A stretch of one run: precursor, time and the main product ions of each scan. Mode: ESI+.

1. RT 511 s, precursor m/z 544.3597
large: 544.361
small: 541.436, 526.360, 367.361, 363.277, 287.167, 233.110, 228.203, 205.198, 168.152

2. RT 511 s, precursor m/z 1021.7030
large: 1021.699
medium: 1018.674, 1017.669
small: 1019.758, 1019.671, 1018.443, 1017.577, 821.495, 323.259, 228.200

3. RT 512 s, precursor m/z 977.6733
large: 977.675
medium: 974.646, 973.644
small: 975.777, 975.635, 922.581, 766.498, 265.185, 227.200, 184.054

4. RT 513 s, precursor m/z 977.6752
large: 977.674
medium: 974.641, 973.636
small: 975.656, 973.711, 925.939, 777.500, 283.265, 264.262, 227.192

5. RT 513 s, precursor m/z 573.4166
large: 573.418, 571.418, 317.175
medium: 320.195, 319.183, 318.178
small: 571.520, 371.810, 245.136, 215.000

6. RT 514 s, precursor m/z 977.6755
large: 977.674
small: 975.651, 974.964, 974.661, 974.143, 973.725, 973.639, 777.488, 399.259, 227.202

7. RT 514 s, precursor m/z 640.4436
large: 640.444
medium: 638.480, 638.432, 637.462, 411.360, 242.170, 173.094, 151.112, 115.116, 89.058

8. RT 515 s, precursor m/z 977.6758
large: 977.677
small: 975.676, 975.613, 974.638, 973.644, 819.484, 778.494, 777.495, 719.387, 227.198

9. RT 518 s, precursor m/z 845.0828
large: 845.082
medium: 843.582, 842.578, 841.568
small: 842.500, 842.162, 842.088, 841.654, 759.501, 310.275

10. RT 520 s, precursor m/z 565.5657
large: 565.561, 310.312, 282.284
medium: 563.578, 563.420, 562.568, 327.330, 311.310, 299.304, 281.295

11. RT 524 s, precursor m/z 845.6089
large: 844.067, 843.576
medium: 843.118, 843.061, 842.590, 842.020, 841.644, 759.519, 311.306, 309.285

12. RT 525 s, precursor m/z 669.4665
large: 669.472
medium: 667.964, 667.466, 667.401, 666.453, 417.233, 133.086, 108.088
small: 665.945, 659.910

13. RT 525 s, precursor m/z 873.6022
large: 873.602
medium: 872.077, 871.577, 870.563, 870.072, 869.579, 309.272
small: 870.627, 870.181, 800.997

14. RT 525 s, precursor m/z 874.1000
large: 874.098
medium: 872.596, 871.628, 871.081, 870.615, 870.058, 309.280
small: 869.579, 591.416, 321.241

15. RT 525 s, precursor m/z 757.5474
large: 757.545
small: 755.563, 755.466, 754.992, 754.576, 754.489, 753.528, 677.458, 309.287, 283.269

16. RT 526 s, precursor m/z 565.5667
large: 565.570, 310.311, 282.280
medium: 563.571, 562.569, 311.314, 309.327, 299.307, 283.283, 281.299

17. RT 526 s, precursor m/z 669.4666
large: 669.462
medium: 667.464, 666.956, 666.438, 662.411, 311.294, 252.269, 225.149, 84.088
small: 511.069

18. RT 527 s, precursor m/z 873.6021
large: 873.603
medium: 871.622, 871.581, 870.576, 870.070, 869.568
small: 870.496, 824.542, 467.816, 293.211

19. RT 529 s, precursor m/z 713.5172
large: 713.520
medium: 711.517, 307.261
small: 711.973, 710.758, 710.459, 410.280, 309.215, 283.267, 133.087

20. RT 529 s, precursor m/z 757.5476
large: 757.539
medium: 755.544, 755.499
small: 754.505, 753.498, 311.296, 309.280, 307.266, 283.203, 95.088

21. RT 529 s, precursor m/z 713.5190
large: 713.517
small: 711.980, 711.537, 711.465, 711.384, 710.476, 709.473, 309.282, 283.260, 133.091

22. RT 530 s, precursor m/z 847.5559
large: 847.556
medium: 846.042, 845.614, 845.567, 845.071, 844.630, 843.538, 204.152, 175.135, 117.094

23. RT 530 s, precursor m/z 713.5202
large: 713.516
small: 711.535, 711.461, 710.455, 709.976, 629.403, 307.260, 282.280, 211.096, 190.899

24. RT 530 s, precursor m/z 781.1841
large: 781.189, 779.514, 309.278
medium: 779.586, 778.541, 777.998, 639.837, 323.255, 323.026, 311.312

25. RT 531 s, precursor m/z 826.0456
large: 826.037, 824.543, 309.277
medium: 823.530, 823.476, 823.010, 822.577, 307.274, 283.265, 236.153

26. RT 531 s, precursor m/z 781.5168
large: 781.513
medium: 780.009, 779.578, 779.490, 309.286, 307.264
small: 779.045, 778.565, 778.005, 371.116

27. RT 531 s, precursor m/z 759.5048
large: 759.505
medium: 757.984, 757.534, 755.493, 309.275, 307.265, 283.266
small: 756.499, 483.346, 323.271

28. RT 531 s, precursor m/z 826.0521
large: 826.041
medium: 824.534, 824.034, 823.602, 823.536, 822.541, 737.986, 309.273, 307.264, 101.059

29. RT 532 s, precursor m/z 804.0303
large: 804.037
medium: 802.514, 801.573, 800.568, 766.537, 307.262
small: 802.025, 715.970, 700.916, 509.308

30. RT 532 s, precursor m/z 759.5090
large: 759.505, 757.534
medium: 757.997, 309.277, 283.250
small: 573.898, 308.272, 307.262, 284.265, 171.063

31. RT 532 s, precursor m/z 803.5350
large: 803.533
medium: 801.564, 801.517, 801.044, 800.758, 715.488, 310.281, 309.289, 133.089, 81.067

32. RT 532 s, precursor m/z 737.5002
large: 737.496
medium: 735.978, 735.531, 735.475, 734.989, 734.516, 309.280, 299.060, 262.254
small: 429.095

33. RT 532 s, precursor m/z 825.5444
large: 825.541
medium: 823.605, 823.539, 821.550, 528.326, 309.276, 308.269, 283.271, 177.117, 97.102

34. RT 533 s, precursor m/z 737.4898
large: 737.494
medium: 735.986, 735.776, 735.492, 734.964, 734.466, 309.273, 307.255, 262.245, 123.090

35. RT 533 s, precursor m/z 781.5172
large: 781.514
medium: 779.607, 779.553, 778.559, 777.588, 777.532, 775.510, 309.280, 307.258, 133.099

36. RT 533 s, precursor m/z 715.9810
large: 715.985, 713.964, 713.513, 309.282
medium: 713.590, 431.250, 307.263, 283.261, 199.136, 123.080

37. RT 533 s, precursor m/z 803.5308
large: 803.525
medium: 801.566, 801.521, 799.515, 715.471, 380.249, 309.275, 307.263
small: 800.013, 323.255

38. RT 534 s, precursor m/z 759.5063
large: 759.510
medium: 757.992, 757.532, 757.497, 309.276, 307.266
small: 757.031, 756.504, 755.599, 311.284

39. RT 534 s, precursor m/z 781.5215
large: 781.518
medium: 780.008, 779.548, 778.539, 778.021, 777.495, 323.250, 309.280, 307.266, 117.093

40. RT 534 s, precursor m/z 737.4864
large: 737.490
medium: 735.981, 735.502, 734.844, 411.362, 307.263, 283.276, 282.278, 262.252, 107.087

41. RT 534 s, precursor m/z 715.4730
large: 715.476
medium: 713.949, 713.525, 713.464, 712.965, 310.288, 309.283, 293.215, 124.937, 79.063

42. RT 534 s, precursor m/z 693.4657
large: 691.513, 691.443, 690.445, 309.275, 227.204
medium: 691.821, 691.620, 506.324, 307.271, 190.899

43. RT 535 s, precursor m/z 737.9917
large: 737.994
medium: 736.487, 735.492, 734.520, 323.255, 310.285, 309.275, 307.263, 172.079, 81.071

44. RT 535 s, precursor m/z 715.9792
large: 715.985, 713.507
medium: 714.464, 713.953, 712.479, 661.412, 309.277, 307.260, 283.274, 109.070

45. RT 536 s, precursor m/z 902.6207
large: 902.621
medium: 899.639, 898.614, 309.288
small: 900.572, 898.876, 796.505, 737.500, 207.205, 133.084

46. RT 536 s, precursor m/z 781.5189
large: 781.519
medium: 779.593, 779.535, 779.046, 323.258, 309.276
small: 778.576, 757.481, 609.458, 310.255

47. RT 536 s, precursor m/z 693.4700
large: 693.473
medium: 691.945, 691.498, 691.457, 690.951, 690.491, 309.283, 308.274, 307.269, 190.904

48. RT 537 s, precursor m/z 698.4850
large: 698.490
medium: 696.505, 695.480, 695.445, 695.225, 694.466, 309.279, 307.262
small: 695.732, 690.503

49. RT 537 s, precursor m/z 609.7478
large: 609.743
medium: 607.432, 606.431, 590.160, 436.418, 309.279, 248.177, 175.134, 174.087, 84.086

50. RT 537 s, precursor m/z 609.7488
large: 609.749
medium: 607.440, 607.395, 607.340
small: 600.096, 589.531, 441.236, 427.352, 244.177, 186.124

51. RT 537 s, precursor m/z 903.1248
large: 903.119
medium: 901.607
small: 901.277, 900.583, 899.633, 898.912, 857.990, 824.530, 743.477, 309.281

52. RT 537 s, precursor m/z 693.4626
large: 693.461, 691.461
medium: 691.952, 636.117, 380.231, 367.362, 309.281, 307.263, 272.208, 153.130

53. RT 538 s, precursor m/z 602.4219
large: 411.364
medium: 412.361, 317.170
small: 599.465, 496.837, 413.357, 411.281, 318.178, 291.216, 186.125

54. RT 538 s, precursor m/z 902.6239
large: 902.619
medium: 900.638, 899.616
small: 901.120, 900.146, 899.141, 898.573, 819.528, 659.193, 244.168

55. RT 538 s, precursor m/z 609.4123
large: 609.410
medium: 607.532, 607.396, 606.393, 283.159, 173.120, 162.140, 142.108
small: 491.409, 235.137

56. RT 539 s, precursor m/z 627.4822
large: 627.482
medium: 625.461, 625.314, 625.029, 624.460, 624.383, 624.034, 317.177, 108.079
small: 623.967

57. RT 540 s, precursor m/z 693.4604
large: 693.464
medium: 691.473, 312.297, 311.304, 310.277, 309.279, 307.261, 257.919, 190.905, 151.149

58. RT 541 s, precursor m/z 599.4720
large: 411.364
medium: 412.368
small: 597.223, 413.371, 412.325, 369.200, 318.178, 317.169, 273.190, 196.144

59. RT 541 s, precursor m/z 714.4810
large: 714.474
medium: 712.530, 711.538, 347.090, 310.282, 309.279, 282.277, 268.179, 93.071, 81.072

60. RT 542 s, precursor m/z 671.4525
large: 671.452
medium: 669.505, 669.429, 667.691, 632.340, 309.279, 283.264, 219.912, 187.154, 117.100

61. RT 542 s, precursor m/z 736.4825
large: 736.484
medium: 734.959, 734.003, 587.542, 309.278, 177.168
small: 363.195, 243.175, 197.085, 108.087

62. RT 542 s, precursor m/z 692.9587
large: 692.955
medium: 690.956, 690.509, 689.498, 336.721, 323.256, 307.265, 277.167, 190.901, 155.139

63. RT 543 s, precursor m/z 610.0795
large: 610.085, 607.402
medium: 451.238, 359.214, 302.706, 215.138, 205.196, 146.110, 121.102, 115.076

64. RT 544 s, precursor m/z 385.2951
large: 385.296
medium: 383.320
small: 383.275, 382.440, 369.400, 366.230, 339.317, 338.336, 219.137, 98.982

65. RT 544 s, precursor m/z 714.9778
large: 714.973
medium: 713.458, 712.580, 711.519, 437.346, 323.261, 313.223, 233.109, 212.099, 185.132

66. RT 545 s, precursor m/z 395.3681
large: 395.370
medium: 393.206, 173.128, 159.118, 135.115, 109.098
small: 255.211, 247.242, 145.101, 131.080

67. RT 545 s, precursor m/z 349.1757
large: 347.177
medium: 291.115, 247.129, 245.043, 219.097, 211.126, 205.088, 181.086, 162.115, 155.094

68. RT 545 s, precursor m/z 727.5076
large: 727.508
medium: 725.561, 725.474, 723.480, 707.657
small: 243.180, 243.137, 233.254, 196.094, 186.119

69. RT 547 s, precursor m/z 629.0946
large: 629.094
medium: 627.401, 626.415, 397.297
small: 626.920, 626.125, 619.805, 585.030, 467.324, 267.160

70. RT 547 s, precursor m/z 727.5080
large: 727.509
medium: 725.521, 724.994, 724.476, 685.440, 277.199, 223.093
small: 725.478, 283.294, 183.200

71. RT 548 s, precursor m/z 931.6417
large: 931.639
medium: 929.680, 929.618, 929.186, 928.582, 845.059, 844.545
small: 929.122, 848.572, 629.430

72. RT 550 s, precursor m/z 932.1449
large: 932.148
medium: 930.633, 929.692, 928.624, 563.383, 325.274, 175.135
small: 848.549, 847.577, 382.993

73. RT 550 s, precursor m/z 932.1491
large: 932.142
medium: 930.637, 929.651, 929.606, 928.647, 344.894
small: 928.698, 927.681, 847.557, 331.203

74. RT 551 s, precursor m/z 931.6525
large: 931.642
medium: 929.673, 928.121, 847.554
small: 929.116, 928.648, 917.248, 845.389, 322.193, 302.717

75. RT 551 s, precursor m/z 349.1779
large: 347.211, 334.208, 249.150, 244.089, 238.163, 213.117, 136.028, 118.086
medium: 291.159, 233.113

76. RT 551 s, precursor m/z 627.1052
large: 624.033
medium: 625.344, 625.048, 623.927, 623.037, 245.936
small: 622.026, 456.996, 211.090, 155.074

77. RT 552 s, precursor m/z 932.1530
large: 932.147
medium: 930.632, 929.689, 929.171, 848.572, 848.055, 847.554
small: 929.633, 928.549, 927.696

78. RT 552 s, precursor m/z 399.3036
large: 397.424, 397.367, 397.336, 397.276, 396.430, 362.205, 270.927, 190.898, 114.134, 102.945

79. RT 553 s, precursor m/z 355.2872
large: 353.261, 302.294, 297.287, 291.311, 273.144, 221.935, 217.086, 210.181, 188.914, 157.082

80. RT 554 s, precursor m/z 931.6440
large: 931.643
medium: 929.675, 929.625, 929.111, 881.320, 873.511, 309.270
small: 886.391, 880.608, 848.065

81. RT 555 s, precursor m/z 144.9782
large: 121.967
medium: 144.981, 131.963, 123.960
small: 133.959, 124.011

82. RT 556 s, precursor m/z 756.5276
large: 756.528
medium: 754.559, 753.588, 753.478, 621.473, 466.324, 263.241, 173.153, 147.117, 119.095

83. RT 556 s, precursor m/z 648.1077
large: 648.102
medium: 646.453, 645.453, 641.450, 634.592
small: 282.298, 209.911, 197.137, 173.063, 124.090

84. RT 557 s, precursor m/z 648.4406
large: 648.442
medium: 645.475, 641.435, 599.457, 503.826, 500.940, 273.194, 215.147, 167.112, 117.089

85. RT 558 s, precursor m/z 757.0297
large: 757.033
medium: 755.473, 754.581, 754.483, 753.560, 728.525, 427.291, 349.256, 268.135, 183.020

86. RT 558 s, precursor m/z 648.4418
large: 648.441
medium: 175.130
small: 646.543, 645.439, 389.266, 343.246, 233.173, 231.125, 179.064, 125.059

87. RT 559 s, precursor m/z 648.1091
large: 648.105
medium: 645.458
small: 646.456, 646.408, 627.472, 604.051, 525.352, 267.175, 253.842, 195.810

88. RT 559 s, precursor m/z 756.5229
large: 756.523
medium: 753.783, 753.551, 753.504, 753.456, 477.315, 311.297, 309.284, 307.261, 292.177

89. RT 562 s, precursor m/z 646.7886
large: 644.464, 644.412, 640.768, 604.644, 603.786, 563.585, 379.741, 335.180, 302.209, 244.167

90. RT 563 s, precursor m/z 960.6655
large: 960.671
small: 958.671, 957.991, 956.665, 900.629, 654.239, 601.460, 516.907, 337.215, 117.092

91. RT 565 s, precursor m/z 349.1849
large: 349.184
small: 347.182, 333.238, 333.178, 331.192, 330.219, 315.191, 293.135, 152.109, 141.091

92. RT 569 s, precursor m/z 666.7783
large: 666.782
medium: 664.472, 663.467, 661.136, 507.238, 422.320, 391.268, 325.217, 205.880, 108.086

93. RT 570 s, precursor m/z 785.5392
large: 785.551
medium: 783.602, 783.531, 781.523, 676.627, 360.243, 215.820, 195.804, 177.127, 165.102

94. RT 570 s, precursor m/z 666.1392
large: 664.477, 663.520, 663.464, 629.069, 552.340, 331.751, 243.161, 87.079
medium: 583.397, 323.087

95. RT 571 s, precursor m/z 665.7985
large: 663.455, 621.410, 603.411, 416.317, 409.280, 402.950, 197.127, 175.144, 157.102, 89.055

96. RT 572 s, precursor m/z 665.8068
large: 663.520, 663.458, 662.761, 640.941, 383.145, 323.094, 284.815, 186.132, 117.092
medium: 663.750

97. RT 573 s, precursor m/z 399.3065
large: 399.309
medium: 397.302
small: 397.345, 363.003, 323.150, 285.137, 237.140, 163.112, 150.957, 115.961

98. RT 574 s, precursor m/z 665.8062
large: 663.462, 186.128, 175.132
medium: 583.388, 532.138, 467.306, 429.277, 363.912, 345.249, 291.213

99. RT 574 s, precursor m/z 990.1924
large: 988.674, 987.712, 985.658, 985.600, 983.472, 852.061, 705.947, 641.458, 323.050, 101.097

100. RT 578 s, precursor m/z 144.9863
large: 121.967
medium: 131.960, 123.966
small: 139.973, 132.968
